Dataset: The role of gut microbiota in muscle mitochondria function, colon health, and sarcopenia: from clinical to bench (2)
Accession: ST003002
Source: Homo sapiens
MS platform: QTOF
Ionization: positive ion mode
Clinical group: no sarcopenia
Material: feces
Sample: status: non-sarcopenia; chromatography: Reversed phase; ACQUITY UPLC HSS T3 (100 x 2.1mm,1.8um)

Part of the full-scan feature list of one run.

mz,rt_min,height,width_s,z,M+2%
488.3,3.89,3.3e2,2,-,-
495.3,3.89,3.1e2,2,-,-
347.1,3.90,5.9e2,6,-,-
137.1,3.90,2.8e2,5,-,-
100.1,3.91,9.6e2,3,-,-
359.7,3.91,7.5e2,2,-,-
357.2,3.91,6.2e2,2,-,-
692.4,3.91,5.9e2,2,-,-
717.4,3.91,5.8e2,2,-,-
202.1,3.91,5.7e2,2,-,-
362.2,3.91,4.3e2,2,-,-
351.2,3.91,4.0e2,2,-,-
323.2,3.92,3.8e2,4,-,-
348.7,3.92,3.5e2,2,-,-
81.1,3.93,6.0e2,9,-,-
430.3,3.93,3.5e2,2,-,-
107.1,3.93,3.1e2,3,-,-
531.8,3.93,2.9e2,2,-,-
177.9,3.93,2.7e2,4,-,-
339.1,3.93,1.2e3,3,-,-
528.8,3.93,8.8e2,4,-,-
145.1,3.93,5.8e2,3,-,-
103.0,3.93,4.4e2,23,-,-
93.1,3.93,3.7e2,3,-,-
251.2,3.94,1.5e3,3,-,-
512.3,3.94,6.5e2,4,-,-
529.3,3.94,5.7e2,3,-,-
292.2,3.94,4.5e2,3,-,-
523.3,3.95,1.7e3,4,1,-
325.2,3.95,1.3e3,3,-,-
401.7,3.95,1.2e3,3,-,-
399.2,3.95,1.2e3,3,-,-
1023.6,3.95,1.2e3,4,1,-
509.8,3.95,1.1e3,4,-,-
339.2,3.95,1.1e3,4,-,-
181.0,3.95,1.1e3,24,-,-
523.8,3.95,1.0e3,4,-,-
531.3,3.95,6.8e2,4,-,-
510.3,3.95,6.5e2,3,-,-
404.2,3.95,5.9e2,2,-,-
